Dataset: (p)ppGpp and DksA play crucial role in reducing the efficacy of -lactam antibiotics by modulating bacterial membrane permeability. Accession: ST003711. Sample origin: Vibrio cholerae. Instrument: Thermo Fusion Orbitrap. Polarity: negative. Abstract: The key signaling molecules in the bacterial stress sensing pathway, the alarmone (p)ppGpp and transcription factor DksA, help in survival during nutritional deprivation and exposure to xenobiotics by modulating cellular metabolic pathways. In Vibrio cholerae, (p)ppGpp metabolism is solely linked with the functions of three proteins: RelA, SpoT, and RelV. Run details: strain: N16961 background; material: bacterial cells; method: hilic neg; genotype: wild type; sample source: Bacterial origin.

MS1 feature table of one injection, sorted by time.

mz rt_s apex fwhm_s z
514.8760 467 6.4e3 50 -
410.8778 467 5.9e3 16 -
164.0209 467 5.6e3 37 -
632.8171 467 5.2e3 28 -
134.0174 467 5.0e3 71 -
134.0471 469 5.0e4 62 -
278.9293 469 4.0e4 110 1
191.0197 469 2.5e4 129 -
338.9890 469 2.4e4 112 -
336.8880 469 1.8e4 48 -
78.9589 469 1.5e4 89 -
434.8647 469 1.3e4 39 -
144.9732 469 1.2e4 483 -
392.9378 469 1.2e4 555 -
256.8821 469 1.1e4 103 -
154.9282 469 8.8e3 44 -
232.9755 469 8.8e3 90 -
614.8452 469 7.6e3 35 -
510.7947 469 6.8e3 43 -
143.9784 469 5.8e3 264 -
314.8407 469 4.9e3 27 -
157.0869 471 3.3e4 27 -
254.2208 471 1.5e4 285 -
294.8773 471 1.0e4 23 -
298.9318 471 8.9e3 27 -
212.8741 471 8.4e3 85 -
490.8314 471 6.4e3 67 -
86.0245 471 6.1e3 32 -
412.8179 471 5.7e3 30 -
127.0763 471 5.6e3 195 -
470.8416 471 5.5e3 34 -
171.0661 471 5.2e3 30 -
572.8346 471 5.0e3 43 -
148.0613 471 5.0e3 28 -
92.9278 473 3.4e4 119 -
314.9058 473 8.9e3 76 -
534.8395 473 6.7e3 62 -
96.9219 473 5.2e3 41 -
180.8398 474 9.6e3 7 -
556.8865 474 8.3e3 57 -
